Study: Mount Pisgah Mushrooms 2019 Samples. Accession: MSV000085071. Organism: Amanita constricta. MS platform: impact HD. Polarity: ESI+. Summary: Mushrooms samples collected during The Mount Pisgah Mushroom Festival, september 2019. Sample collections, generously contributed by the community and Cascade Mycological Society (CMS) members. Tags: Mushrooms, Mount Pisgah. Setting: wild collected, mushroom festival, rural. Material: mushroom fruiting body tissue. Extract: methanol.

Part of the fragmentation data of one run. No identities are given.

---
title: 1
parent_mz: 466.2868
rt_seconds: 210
mz_values: [83.0536, 95.0290, 109.0727, 110.0432, 111.0465, 112.0590, 125.0697, 137.0209, 156.0543, 175.0918, 193.1026, 253.1362, 420.2797, 421.2819, 422.2929, 448.2758, 463.2733, 466.2867]
intensity_values: [2, 2, 2, 24, 2, 2, 2, 7, 22, 2, 3, 5, 44, 10, 8, 2, 2, 100]

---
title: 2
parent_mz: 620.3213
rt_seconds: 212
mz_values: [137.0701, 145.0367, 161.9999, 177.0117, 179.0287, 230.1053, 277.2028, 333.1378, 352.2212, 393.9644, 455.2521, 455.9829, 456.2549, 462.1845, 475.9873, 477.9843, 540.0046, 558.0149]
intensity_values: [12, 26, 14, 21, 17, 14, 24, 26, 13, 12, 100, 12, 27, 17, 15, 25, 71, 23]

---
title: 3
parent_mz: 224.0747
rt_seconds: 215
mz_values: [93.0271, 105.0416, 121.0257, 122.0316, 123.0532, 132.0182, 133.0278, 134.0342, 149.0238, 150.0232, 151.0197, 160.0171, 161.0175, 164.0480, 165.0551, 192.0463, 207.0941, 224.0749]
intensity_values: [7, 9, 20, 9, 7, 22, 6, 8, 100, 16, 8, 63, 8, 95, 13, 97, 27, 93]

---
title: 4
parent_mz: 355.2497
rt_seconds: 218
mz_values: [95.0556, 107.0570, 133.0761, 137.0356, 140.1185, 149.1091, 152.1210, 159.0944, 177.1065, 178.1094, 194.1341, 212.1462, 220.1153, 276.2194, 277.2184, 294.2305, 295.2336, 323.0799]
intensity_values: [6, 7, 7, 10, 10, 6, 8, 8, 64, 8, 48, 27, 6, 28, 7, 100, 15, 17]

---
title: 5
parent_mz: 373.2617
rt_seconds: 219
mz_values: [81.0380, 93.0398, 135.0914, 140.1187, 141.1225, 149.1089, 152.1201, 177.1065, 178.1085, 183.1288, 194.1348, 212.1469, 220.1170, 224.1480, 276.2191, 277.2179, 294.2304, 295.2334]
intensity_values: [4, 4, 4, 60, 5, 5, 6, 34, 5, 11, 24, 16, 4, 5, 34, 8, 100, 17]

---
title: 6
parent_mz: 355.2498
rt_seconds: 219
mz_values: [81.0380, 93.0397, 107.0579, 137.0346, 140.1190, 141.1227, 149.1088, 152.1206, 177.1068, 183.1294, 194.1346, 206.1366, 212.1454, 224.1477, 276.2189, 277.2073, 294.2302, 295.2344]
intensity_values: [7, 6, 5, 33, 52, 5, 5, 7, 29, 7, 21, 5, 11, 5, 32, 6, 100, 16]

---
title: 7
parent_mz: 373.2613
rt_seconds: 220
mz_values: [81.0385, 93.0396, 137.0349, 140.1189, 141.1224, 149.1092, 152.1206, 159.0941, 177.1068, 178.1092, 183.1293, 194.1346, 212.1465, 224.1471, 276.2187, 277.2071, 294.2304, 295.2340]
intensity_values: [4, 4, 8, 44, 5, 4, 6, 3, 29, 4, 9, 21, 17, 5, 32, 7, 100, 17]

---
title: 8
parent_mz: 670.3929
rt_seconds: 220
mz_values: [84.0499, 129.0765, 137.0357, 149.0715, 242.1704, 272.1612, 288.1198, 300.1565, 316.1194, 351.2059, 357.1236, 371.2215, 395.2449, 429.2112, 557.3063, 585.3064, 642.4002, 670.3925]
intensity_values: [24, 29, 25, 20, 31, 24, 20, 30, 33, 27, 19, 23, 26, 33, 28, 20, 25, 100]

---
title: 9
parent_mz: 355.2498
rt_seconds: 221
mz_values: [81.0377, 93.0383, 95.0553, 109.0737, 137.0346, 140.1187, 147.0922, 177.1061, 183.1288, 198.1662, 276.2178, 277.2012, 293.0677, 294.2302, 295.2339, 335.2592, 353.2127, 353.2722]
intensity_values: [10, 10, 9, 12, 22, 66, 9, 14, 10, 27, 42, 9, 11, 100, 18, 27, 12, 10]

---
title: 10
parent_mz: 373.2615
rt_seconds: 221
mz_values: [93.0395, 105.0423, 107.0566, 109.0730, 121.0735, 125.0709, 137.0346, 140.1191, 152.1199, 161.1115, 177.1062, 183.1277, 214.1259, 216.1404, 276.2192, 277.2099, 294.2304, 295.2341]
intensity_values: [8, 8, 8, 8, 9, 10, 12, 49, 8, 7, 12, 9, 10, 8, 37, 7, 100, 19]

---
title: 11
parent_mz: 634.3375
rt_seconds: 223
mz_values: [130.0240, 145.0371, 161.9997, 177.0123, 179.0273, 212.1087, 244.0846, 261.1122, 277.2045, 293.1991, 295.2163, 308.0794, 309.2289, 333.1377, 351.2055, 367.2000, 455.2518, 456.2562]
intensity_values: [25, 59, 32, 33, 47, 22, 23, 26, 43, 23, 21, 37, 39, 33, 100, 28, 82, 32]

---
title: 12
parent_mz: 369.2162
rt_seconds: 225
mz_values: [95.0571, 107.0570, 109.0727, 121.0767, 137.0724, 145.0778, 147.0572, 147.0932, 154.1357, 159.0935, 163.0897, 189.1069, 212.1841, 269.1756, 275.1852, 336.2053, 367.2014, 369.2162]
intensity_values: [26, 21, 29, 23, 26, 25, 23, 23, 30, 29, 35, 29, 23, 24, 37, 36, 50, 100]

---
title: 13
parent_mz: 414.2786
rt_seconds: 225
mz_values: [98.0295, 104.0425, 107.0591, 112.0481, 119.0584, 130.0617, 137.0715, 154.0994, 155.0825, 186.1277, 201.0716, 222.1319, 228.1431, 258.1546, 259.1597, 300.1675, 412.2990, 414.2784]
intensity_values: [14, 11, 12, 13, 13, 11, 26, 13, 12, 12, 21, 14, 39, 100, 18, 12, 18, 19]

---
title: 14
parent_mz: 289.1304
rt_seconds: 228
mz_values: [105.0410, 107.0570, 119.0590, 121.0026, 133.0387, 145.0406, 147.0202, 147.0562, 159.0574, 161.0373, 162.0404, 167.0116, 173.0377, 174.0412, 187.0553, 188.0589, 225.1104, 243.1197]
intensity_values: [7, 5, 5, 5, 6, 7, 10, 6, 6, 100, 10, 9, 25, 4, 37, 6, 6, 4]

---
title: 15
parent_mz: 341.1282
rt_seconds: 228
mz_values: [95.0551, 109.0731, 122.0098, 125.0695, 131.0606, 133.0759, 137.0346, 138.0383, 139.0498, 145.0768, 147.0203, 157.0779, 161.1102, 163.0894, 175.0558, 189.0704, 193.1505, 339.2061]
intensity_values: [3, 3, 4, 3, 3, 4, 100, 10, 4, 3, 4, 3, 4, 4, 7, 4, 6, 3]

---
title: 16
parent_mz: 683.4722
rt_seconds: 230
mz_values: [147.0203, 351.2051, 352.2078, 353.2209, 354.2244, 355.2274, 369.1868, 387.1981]
intensity_values: [1, 13, 3, 100, 22, 3, 1, 1]

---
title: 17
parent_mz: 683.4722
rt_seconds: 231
mz_values: [137.0349, 147.0200, 155.0847, 173.0965, 349.1897, 350.1921, 351.2050, 352.2087, 353.2209, 354.2247, 355.2262, 369.1893, 383.2348]
intensity_values: [2, 4, 2, 1, 2, 1, 48, 11, 100, 20, 3, 1, 1]

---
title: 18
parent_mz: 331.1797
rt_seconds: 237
mz_values: [145.0408, 157.0424, 157.0787, 159.0582, 161.0737, 171.0593, 188.0636, 189.0699, 203.0882, 204.0917, 209.1142, 215.0890, 227.1264, 229.1064, 267.1605, 285.1720, 313.1689, 331.1802]
intensity_values: [11, 6, 6, 9, 6, 16, 6, 4, 100, 12, 4, 14, 7, 7, 9, 5, 7, 27]

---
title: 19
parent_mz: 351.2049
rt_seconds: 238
mz_values: [119.0584, 137.0691, 145.0411, 147.0929, 159.0585, 171.0956, 203.0883, 204.0916, 269.1737, 286.1742, 308.2113, 314.1726, 315.1908, 331.1799, 332.1835, 333.1899, 349.1892, 351.2049]
intensity_values: [10, 9, 10, 9, 17, 11, 68, 69, 9, 10, 11, 12, 11, 17, 61, 11, 20, 100]

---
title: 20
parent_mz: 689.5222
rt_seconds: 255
mz_values: [109.0730, 123.0901, 155.0836, 155.1202, 156.0875, 156.1234, 171.0806, 173.0962, 189.0919, 195.1186, 227.1474, 277.2029, 278.2068, 295.2147, 309.2316, 347.1730, 349.1889, 367.2361]
intensity_values: [9, 9, 69, 100, 8, 14, 12, 55, 7, 6, 15, 46, 10, 18, 7, 9, 11, 27]

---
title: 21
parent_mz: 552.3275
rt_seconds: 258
mz_values: [104.0784, 124.9743, 147.0211, 177.0339, 184.0530, 185.0577, 239.1276, 256.0805, 277.2023, 299.1008, 312.1125, 378.2915, 424.2047, 497.2196, 518.3199, 550.3046, 550.3630, 552.3305]
intensity_values: [25, 5, 7, 10, 100, 5, 6, 9, 5, 5, 8, 11, 10, 6, 7, 5, 7, 8]

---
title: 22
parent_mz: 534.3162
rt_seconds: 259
mz_values: [86.0653, 104.0788, 109.0733, 124.9733, 133.0748, 177.0340, 184.0532, 185.0563, 257.1763, 275.1879, 276.1938, 293.1978, 294.2020, 311.2107, 499.3246, 531.2952, 532.3621, 534.3176]
intensity_values: [4, 13, 2, 4, 2, 6, 100, 6, 3, 14, 2, 15, 4, 3, 5, 3, 2, 9]

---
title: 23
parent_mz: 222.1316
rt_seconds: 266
mz_values: [91.0235, 93.0267, 106.0365, 107.0446, 108.0504, 118.0381, 119.0463, 120.0540, 121.0568, 132.0562, 133.0640, 134.0713, 146.0723, 147.0808, 176.1224, 177.1250, 195.0609, 210.0854]
intensity_values: [3, 2, 37, 100, 12, 11, 2, 52, 4, 2, 1, 29, 2, 3, 74, 10, 2, 2]

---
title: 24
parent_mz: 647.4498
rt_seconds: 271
mz_values: [207.0815, 257.0300, 333.1936, 334.1972, 335.2092, 336.2126, 337.2211, 645.3913]
intensity_values: [1, 2, 16, 3, 100, 21, 4, 1]

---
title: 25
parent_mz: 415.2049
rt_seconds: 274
mz_values: [91.0235, 104.0336, 105.0402, 107.0572, 117.0428, 119.0586, 120.0620, 133.0398, 135.0553, 136.0586, 412.2785]
intensity_values: [5, 1, 1, 12, 2, 100, 11, 3, 16, 2, 2]

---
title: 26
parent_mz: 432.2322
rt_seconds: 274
mz_values: [84.9965, 91.0231, 105.0420, 107.0571, 108.0605, 111.0159, 119.0588, 120.0618, 129.0291, 133.0401, 135.0553, 136.0590, 137.0352, 145.0788, 147.0408, 193.1032, 293.1979, 367.2396]
intensity_values: [3, 5, 4, 24, 3, 6, 100, 10, 6, 3, 65, 7, 2, 2, 4, 4, 2, 2]

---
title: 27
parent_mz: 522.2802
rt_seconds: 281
mz_values: [81.0384, 83.0532, 95.0555, 104.0778, 109.0738, 121.0739, 123.0902, 133.0762, 175.1272, 177.0351, 184.0533, 263.2221, 337.2640, 338.2666, 350.2593, 353.2582, 483.3044, 520.3204]
intensity_values: [5, 4, 8, 3, 7, 4, 3, 5, 4, 6, 11, 4, 100, 21, 5, 4, 3, 4]

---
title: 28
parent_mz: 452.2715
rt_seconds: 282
mz_values: [81.0399, 83.0552, 95.0559, 97.0715, 98.9551, 109.0729, 121.0739, 123.0903, 135.0907, 140.0435, 149.1086, 154.9874, 237.2032, 280.2505, 281.2554, 311.2465, 312.2496, 313.2531]
intensity_values: [3, 3, 5, 2, 3, 3, 5, 3, 4, 4, 3, 4, 5, 14, 3, 100, 22, 3]

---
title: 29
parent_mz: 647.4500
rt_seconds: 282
mz_values: [333.1933, 334.1969, 335.2083, 336.2119, 337.0941, 337.2187]
intensity_values: [100, 31, 39, 8, 1, 1]

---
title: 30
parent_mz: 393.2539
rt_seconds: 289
mz_values: [109.0741, 121.0766, 123.0541, 145.0776, 156.0546, 157.0770, 206.1357, 209.1140, 223.1289, 233.1226, 249.1483, 253.1427, 341.2010, 353.1903, 375.2466, 391.2391, 391.2935, 393.2534]
intensity_values: [2, 1, 2, 1, 3, 1, 6, 2, 1, 1, 3, 1, 1, 2, 1, 25, 2, 100]

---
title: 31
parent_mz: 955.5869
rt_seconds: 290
mz_values: [154.9882, 216.0461, 245.2104, 263.2229, 306.2680, 337.2643, 338.2681, 339.2719, 417.2345, 460.2776, 461.2814, 478.2893, 479.2924, 480.2945, 520.3372, 521.3410, 542.3234, 647.3926]
intensity_values: [2, 6, 2, 5, 7, 100, 22, 3, 5, 26, 7, 99, 27, 4, 6, 2, 3, 2]

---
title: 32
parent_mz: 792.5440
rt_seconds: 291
mz_values: [104.0785, 184.0532, 337.2646, 338.2681, 460.2786, 478.2897, 479.2932, 483.2451, 484.2477, 502.3242, 503.3307, 520.3375, 521.3411, 522.3440, 539.3123, 542.3210, 543.3220, 544.3253]
intensity_values: [44, 51, 36, 17, 4, 15, 9, 58, 12, 8, 4, 100, 30, 5, 3, 72, 20, 4]

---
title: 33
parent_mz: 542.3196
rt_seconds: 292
mz_values: [86.0657, 104.0785, 105.0821, 146.9581, 176.9717, 184.0535, 337.1957, 337.2640, 338.2676, 359.2477, 439.2169, 473.1934, 483.2445, 484.2482, 485.2510, 502.3266, 542.3194]
intensity_values: [5, 35, 2, 20, 1, 3, 1, 13, 3, 1, 3, 2, 100, 27, 4, 2, 14]

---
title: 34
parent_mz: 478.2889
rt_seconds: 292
mz_values: [81.0383, 95.0559, 107.0569, 109.0736, 119.0592, 121.0748, 163.1262, 165.1418, 166.1460, 177.0328, 215.1263, 225.1113, 306.2669, 337.2639, 338.2678, 423.2849, 425.2989, 433.3524]
intensity_values: [38, 28, 11, 22, 8, 11, 8, 40, 12, 13, 10, 16, 20, 100, 26, 8, 15, 15]

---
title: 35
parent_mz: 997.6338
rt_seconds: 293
mz_values: [104.0781, 184.0533, 313.2604, 337.2632, 365.2218, 366.2267, 391.2387, 392.2438, 483.2419, 502.3263, 503.3304, 520.3378, 521.3401, 522.3431, 539.3074, 542.3194, 543.3224, 627.3342]
intensity_values: [13, 22, 1, 5, 6, 4, 9, 3, 3, 7, 2, 100, 30, 6, 2, 11, 3, 2]

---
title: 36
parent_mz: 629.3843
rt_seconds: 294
mz_values: [187.0918, 188.0955, 213.1049, 269.1764, 271.1916, 293.0771, 293.1965, 315.1843, 316.1886, 317.1990, 318.2041, 319.2099, 325.2034, 333.1952, 465.2780, 511.3359, 512.3394, 627.3383]
intensity_values: [33, 5, 2, 6, 3, 3, 3, 100, 25, 51, 11, 3, 3, 2, 6, 5, 2, 36]

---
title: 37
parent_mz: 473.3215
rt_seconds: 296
mz_values: [81.0374, 93.0403, 117.0060, 121.0751, 133.0750, 144.0768, 145.0046, 145.0771, 146.0101, 165.1050, 177.0337, 178.0372, 179.0848, 215.1249, 225.1107, 303.2195, 371.2042, 471.3097]
intensity_values: [3, 3, 4, 3, 3, 5, 33, 4, 3, 4, 100, 12, 4, 3, 6, 3, 3, 3]

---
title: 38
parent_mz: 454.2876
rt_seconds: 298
mz_values: [71.0516, 81.0386, 83.0540, 85.0695, 95.0560, 98.9539, 109.0741, 135.0928, 154.9876, 239.2202, 257.2312, 282.2661, 283.2713, 313.2627, 314.2655, 315.2679, 337.2659, 397.3035]
intensity_values: [2, 2, 2, 2, 4, 2, 3, 1, 5, 3, 2, 17, 3, 100, 21, 2, 3, 4]

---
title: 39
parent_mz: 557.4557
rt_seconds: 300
mz_values: [81.0380, 95.0561, 107.0574, 109.0735, 119.0585, 123.0905, 135.0915, 147.0933, 161.1108, 175.1269, 189.1434, 277.2017, 279.2191, 317.2350, 375.3173, 401.3364, 539.4429, 557.4549]
intensity_values: [7, 9, 7, 7, 8, 7, 7, 7, 7, 11, 8, 7, 8, 7, 8, 7, 9, 100]

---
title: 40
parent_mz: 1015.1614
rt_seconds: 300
mz_values: [339.2814, 421.3011, 422.3075, 506.3544, 507.3568, 543.2892, 579.3464, 591.4124, 592.4125, 629.4124, 676.4651, 677.4698, 678.4758, 856.5423, 857.5433, 903.5981, 904.5997, 941.5953]
intensity_values: [11, 23, 8, 48, 15, 15, 11, 83, 27, 10, 100, 39, 8, 39, 16, 37, 20, 10]

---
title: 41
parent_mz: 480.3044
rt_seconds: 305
mz_values: [95.0562, 97.0715, 98.9548, 107.0567, 109.0734, 121.0745, 135.0918, 153.0674, 154.9872, 172.9991, 216.0445, 247.2269, 265.2380, 308.2836, 309.2871, 339.2797, 340.2834, 341.2860]
intensity_values: [3, 2, 2, 2, 3, 3, 3, 2, 4, 2, 2, 2, 4, 16, 4, 100, 24, 3]

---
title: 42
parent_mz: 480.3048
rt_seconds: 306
mz_values: [83.0544, 93.0398, 95.0552, 107.0573, 109.0730, 121.0747, 135.0555, 135.0919, 147.0931, 153.0676, 154.9870, 265.2387, 308.2837, 309.2861, 339.2792, 340.2827, 341.2843, 463.2775]
intensity_values: [3, 3, 4, 4, 4, 5, 3, 5, 3, 4, 4, 4, 18, 4, 100, 23, 4, 4]

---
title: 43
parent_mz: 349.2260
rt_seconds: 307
mz_values: [93.0397, 95.0548, 107.0555, 109.0718, 121.0742, 131.0593, 133.0752, 135.0913, 147.0943, 149.0744, 161.1090, 191.1610, 197.1118, 199.1269, 211.1291, 229.1424, 271.1905, 349.2269]
intensity_values: [17, 22, 22, 19, 21, 19, 22, 20, 17, 17, 23, 26, 17, 17, 17, 19, 27, 100]

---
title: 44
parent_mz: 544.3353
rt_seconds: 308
mz_values: [86.0648, 95.0554, 104.0788, 146.9574, 212.1117, 215.1112, 227.1104, 277.2022, 293.2007, 339.2779, 369.2179, 409.2549, 483.2444, 485.2596, 486.2631, 487.2649, 541.3314, 544.3330]
intensity_values: [4, 5, 42, 21, 4, 6, 4, 4, 5, 17, 5, 5, 6, 100, 29, 5, 5, 16]

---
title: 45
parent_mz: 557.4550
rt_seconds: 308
mz_values: [109.0735, 125.0692, 135.0926, 155.0826, 161.1103, 169.0771, 173.0939, 177.0333, 227.1124, 229.1269, 277.2026, 293.1986, 317.1983, 351.2432, 505.3453, 555.3265, 555.3719, 557.4527]
intensity_values: [76, 30, 34, 43, 31, 24, 23, 22, 100, 81, 57, 35, 31, 55, 26, 23, 28, 32]

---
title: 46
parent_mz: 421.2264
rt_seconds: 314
mz_values: [107.0574, 109.0734, 141.0642, 146.9583, 149.1093, 203.0259, 221.0380, 252.1794, 260.1883, 278.1985, 319.1901, 321.1335, 322.1354, 337.1945, 358.2662, 376.2778, 405.3426, 421.2257]
intensity_values: [3, 5, 4, 59, 3, 13, 32, 4, 4, 6, 4, 74, 12, 4, 4, 4, 3, 100]

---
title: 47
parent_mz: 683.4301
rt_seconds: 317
mz_values: [349.2258, 350.2289, 351.2404, 352.2463, 353.1997, 354.2031, 355.2068]
intensity_values: [5, 4, 14, 3, 100, 24, 3]

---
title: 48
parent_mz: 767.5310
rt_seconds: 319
mz_values: [277.2061, 319.2139, 320.2154, 323.0816, 367.0730, 367.2394, 423.2664, 424.2671, 425.2965, 447.2840, 448.2854, 467.3090, 468.3088, 477.2940, 649.4438, 764.4659, 765.4808, 767.5309]
intensity_values: [1, 6, 4, 3, 3, 3, 3, 1, 3, 7, 2, 2, 1, 1, 1, 2, 5, 100]

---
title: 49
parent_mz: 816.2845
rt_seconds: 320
mz_values: [91.0238, 215.0162, 291.0525, 292.0558, 308.0565, 309.0642, 310.0674, 311.0708, 321.0655, 381.1039, 399.1155, 400.1186, 427.1109, 523.3111, 563.1677, 564.1710, 703.1979, 816.2836]
intensity_values: [8, 1, 14, 2, 2, 100, 19, 2, 5, 1, 20, 5, 3, 1, 4, 2, 2, 3]

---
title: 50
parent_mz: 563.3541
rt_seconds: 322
mz_values: [121.0733, 149.0712, 149.1086, 229.1258, 261.2075, 317.1961, 333.1937, 335.2094, 335.2498, 373.2278, 389.2217, 391.2377, 423.2287, 449.2459, 545.3406, 546.3439, 561.3390, 563.3533]
intensity_values: [2, 1, 2, 1, 3, 2, 5, 3, 2, 3, 2, 3, 3, 1, 13, 4, 35, 100]

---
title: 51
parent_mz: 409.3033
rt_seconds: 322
mz_values: [131.0597, 143.0612, 145.0771, 157.0790, 159.0948, 171.0953, 173.0750, 183.0962, 195.0977, 197.1129, 209.1151, 211.1302, 223.1295, 225.1107, 237.1472, 267.1595, 391.2915, 409.3022]
intensity_values: [91, 78, 100, 93, 61, 91, 56, 85, 65, 78, 71, 53, 55, 68, 58, 58, 66, 88]

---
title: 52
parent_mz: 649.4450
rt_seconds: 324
mz_values: [95.0554, 184.0513, 214.1243, 275.1882, 299.1855, 315.1836, 317.1989, 319.2141, 320.2175, 331.1792, 333.1951, 335.2083, 351.2421, 353.1995, 354.2084, 357.2310, 647.3784, 647.4493]
intensity_values: [6, 9, 6, 6, 7, 8, 14, 100, 21, 7, 6, 11, 9, 27, 7, 27, 62, 36]

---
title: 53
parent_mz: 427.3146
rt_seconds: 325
mz_values: [81.0386, 95.0560, 107.0573, 133.0760, 145.0775, 157.0775, 159.0935, 173.0755, 175.0904, 215.1258, 239.1283, 243.1223, 261.1342, 301.1677, 375.2925, 407.2888, 409.3022, 427.3140]
intensity_values: [57, 48, 63, 49, 59, 59, 48, 84, 50, 53, 46, 100, 57, 59, 48, 56, 53, 66]

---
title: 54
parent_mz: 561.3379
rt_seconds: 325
mz_values: [95.0554, 109.0728, 125.0698, 147.0939, 171.0810, 227.1100, 229.1272, 251.1091, 267.1043, 277.2019, 317.1972, 333.1938, 334.2013, 335.2061, 373.2267, 389.2222, 559.3221, 561.3384]
intensity_values: [1, 1, 1, 1, 1, 1, 1, 1, 1, 2, 4, 5, 1, 1, 4, 4, 6, 100]

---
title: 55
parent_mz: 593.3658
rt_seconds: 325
mz_values: [133.0607, 203.0141, 221.0273, 291.2196, 293.1974, 312.1122, 365.2212, 366.2289, 418.2682, 421.2486, 464.2742, 510.3319, 556.3420, 557.3466, 561.3382, 590.3802, 591.3564, 593.3652]
intensity_values: [3, 2, 3, 3, 2, 2, 11, 2, 3, 5, 4, 2, 4, 2, 3, 2, 5, 100]

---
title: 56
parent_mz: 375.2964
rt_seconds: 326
mz_values: [157.0783, 195.0974, 197.1142, 207.0983, 208.1054, 209.1144, 210.1207, 211.1297, 221.1161, 222.1231, 223.1304, 234.1242, 235.1321, 236.1372, 249.1485, 250.1561, 251.1630, 375.2962]
intensity_values: [36, 28, 13, 14, 21, 34, 14, 17, 13, 15, 34, 25, 67, 27, 76, 86, 48, 100]

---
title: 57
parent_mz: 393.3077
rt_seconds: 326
mz_values: [157.0791, 183.0962, 195.0976, 197.1136, 207.0988, 208.1056, 209.1138, 211.1300, 221.1155, 223.1308, 234.1242, 235.1323, 236.1372, 249.1484, 250.1553, 251.1631, 375.2962, 376.2991]
intensity_values: [53, 16, 36, 18, 22, 23, 41, 18, 24, 40, 23, 58, 21, 100, 84, 59, 88, 24]

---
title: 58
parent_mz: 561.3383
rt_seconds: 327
mz_values: [195.0806, 227.1113, 229.1263, 245.1209, 251.1130, 317.1985, 333.1936, 353.2600, 373.2278, 389.2218, 390.2243, 527.2969, 528.2961, 541.3738, 558.4131, 559.3234, 559.4183, 561.3378]
intensity_values: [2, 3, 3, 1, 2, 4, 8, 2, 2, 6, 1, 3, 2, 2, 4, 8, 1, 100]

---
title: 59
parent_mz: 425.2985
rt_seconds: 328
mz_values: [131.0597, 145.0770, 157.0783, 173.0741, 195.0971, 197.1129, 207.0976, 209.1140, 227.1265, 235.1315, 237.1472, 265.1434, 281.1400, 283.1562, 300.1600, 301.1658, 407.2869, 425.2997]
intensity_values: [49, 50, 64, 58, 55, 52, 53, 48, 55, 100, 55, 72, 51, 77, 55, 58, 73, 85]

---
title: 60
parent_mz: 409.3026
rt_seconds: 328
mz_values: [131.0608, 143.0618, 145.0770, 157.0784, 183.0957, 185.1113, 195.0975, 197.1135, 209.1152, 223.1306, 227.1279, 235.1333, 237.1482, 249.1492, 265.1428, 371.2101, 391.2914, 409.3048]
intensity_values: [75, 65, 95, 100, 90, 64, 76, 72, 64, 62, 51, 51, 85, 67, 77, 65, 88, 71]

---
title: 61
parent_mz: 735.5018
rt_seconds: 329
mz_values: [109.0730, 184.0539, 263.2206, 306.2675, 335.2107, 351.2429, 367.2368, 391.2364, 407.2695, 423.2660, 424.2674, 599.5023, 600.5052, 625.3938, 701.4628, 732.4714, 733.4860, 735.5030]
intensity_values: [1, 3, 2, 2, 5, 1, 6, 3, 1, 4, 2, 19, 1, 1, 1, 4, 21, 100]

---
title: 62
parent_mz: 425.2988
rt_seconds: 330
mz_values: [133.0753, 145.0773, 147.0931, 157.0782, 159.0942, 173.0745, 183.0956, 185.1132, 197.1131, 199.1291, 227.1254, 237.1475, 267.1594, 379.2907, 391.2914, 407.2876, 409.3023, 425.2989]
intensity_values: [61, 100, 81, 66, 76, 85, 59, 60, 68, 57, 59, 61, 78, 63, 74, 54, 79, 70]

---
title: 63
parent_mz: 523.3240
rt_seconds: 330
mz_values: [104.0783, 109.0731, 117.0056, 145.0045, 146.0089, 149.0357, 177.0338, 178.0367, 184.0527, 275.1887, 293.1969, 294.2014, 410.2242, 465.2924, 467.3068, 481.2859, 481.3235, 521.3408]
intensity_values: [3, 3, 3, 32, 2, 3, 100, 11, 22, 3, 5, 2, 2, 3, 4, 2, 2, 5]

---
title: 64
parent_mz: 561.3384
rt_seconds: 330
mz_values: [109.0729, 133.0761, 149.1089, 229.1283, 277.2004, 330.1922, 333.1911, 389.2256, 395.2748, 409.3008, 430.2885, 512.4122, 522.3541, 558.3376, 558.4139, 559.3304, 559.4150, 561.3376]
intensity_values: [3, 2, 3, 2, 2, 3, 6, 4, 3, 4, 3, 5, 2, 10, 18, 6, 12, 100]

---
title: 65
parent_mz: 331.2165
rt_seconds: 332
mz_values: [109.0732, 121.0744, 147.0563, 149.0724, 171.0589, 175.0904, 187.0917, 188.0950, 189.1073, 197.1135, 199.0925, 201.1085, 213.1099, 227.1262, 253.1789, 271.1918, 272.1960, 331.2162]
intensity_values: [21, 15, 10, 51, 14, 43, 66, 12, 24, 8, 9, 13, 17, 9, 16, 100, 16, 50]

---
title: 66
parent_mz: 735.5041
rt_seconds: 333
mz_values: [263.2228, 335.2094, 336.2138, 337.2613, 367.2374, 368.2396, 391.2385, 392.2408, 423.2661, 424.2690, 563.3541, 595.3839, 599.5035, 600.5064, 732.4760, 733.4826, 735.5039]
intensity_values: [1, 5, 1, 1, 5, 1, 3, 1, 5, 1, 1, 1, 8, 1, 4, 7, 100]

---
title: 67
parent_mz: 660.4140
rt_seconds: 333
mz_values: [86.0654, 195.0573, 198.0675, 201.1050, 212.1828, 213.0694, 219.1168, 240.1795, 241.1827, 277.2033, 311.1608, 331.2163, 332.2088, 355.2159, 424.2492, 452.2710, 453.2732, 565.3596]
intensity_values: [39, 24, 14, 17, 60, 66, 22, 100, 20, 16, 32, 21, 14, 15, 22, 72, 25, 30]

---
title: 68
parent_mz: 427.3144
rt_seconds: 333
mz_values: [105.0416, 145.0770, 157.0768, 173.0748, 175.0900, 185.1126, 191.0869, 197.1116, 199.0927, 209.1139, 213.1106, 215.1260, 239.1263, 265.1457, 387.2410, 407.2857, 411.3211, 425.3000]
intensity_values: [49, 55, 62, 100, 51, 45, 78, 47, 43, 50, 52, 43, 58, 64, 51, 54, 73, 91]

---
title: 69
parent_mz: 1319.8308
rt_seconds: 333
mz_values: [213.0692, 240.1798, 452.2701, 453.2736, 507.2878, 565.3582, 566.3624, 599.5050, 642.3851, 643.3875, 678.4444, 679.4525, 705.4902, 735.5037, 755.4669, 756.4750, 1080.6405, 1319.8301]
intensity_values: [19, 11, 90, 20, 8, 100, 32, 10, 23, 8, 27, 9, 8, 7, 22, 12, 10, 15]

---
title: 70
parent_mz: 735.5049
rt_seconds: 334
mz_values: [109.0722, 184.0532, 263.2201, 335.2100, 336.2134, 367.2367, 368.2406, 391.2379, 392.2419, 423.2671, 424.2707, 595.3836, 599.5031, 600.5029, 635.4123, 732.4789, 733.4872, 735.5050]
intensity_values: [1, 1, 1, 3, 1, 4, 1, 3, 1, 4, 1, 1, 8, 1, 1, 2, 6, 100]

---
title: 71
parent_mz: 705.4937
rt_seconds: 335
mz_values: [109.0723, 184.0527, 277.2058, 335.2111, 335.2482, 351.2055, 351.2456, 352.2038, 353.2230, 391.2360, 409.2486, 410.2478, 563.4997, 564.5073, 612.4754, 702.4648, 703.4769, 705.4923]
intensity_values: [1, 5, 2, 1, 1, 2, 1, 1, 5, 1, 4, 1, 4, 1, 1, 9, 54, 100]

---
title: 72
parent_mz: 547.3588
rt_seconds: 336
mz_values: [95.0554, 109.0726, 145.0045, 155.0847, 177.0336, 178.0372, 195.0803, 229.1280, 251.1105, 301.2025, 319.2126, 320.2167, 335.2473, 375.2427, 376.2452, 544.3268, 545.3405, 547.3586]
intensity_values: [1, 1, 3, 1, 13, 1, 5, 2, 4, 1, 5, 1, 2, 8, 2, 1, 3, 100]

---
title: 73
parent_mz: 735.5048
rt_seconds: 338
mz_values: [109.0736, 263.2230, 335.2096, 336.2142, 367.2367, 368.2422, 391.2381, 423.2656, 424.2710, 563.3562, 595.3824, 599.5026, 600.5060, 635.4113, 703.4815, 732.4827, 733.4865, 735.5046]
intensity_values: [1, 1, 2, 1, 3, 1, 2, 3, 1, 1, 1, 6, 1, 1, 1, 1, 6, 100]

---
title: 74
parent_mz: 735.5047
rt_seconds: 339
mz_values: [263.2228, 333.1936, 335.2086, 367.2397, 368.2458, 391.2392, 423.2655, 424.2706, 425.2085, 479.2730, 595.3785, 599.5029, 600.5067, 635.4107, 703.4775, 732.4776, 733.4876, 735.5043]
intensity_values: [1, 1, 2, 4, 1, 2, 4, 1, 2, 1, 1, 13, 1, 1, 2, 1, 24, 100]
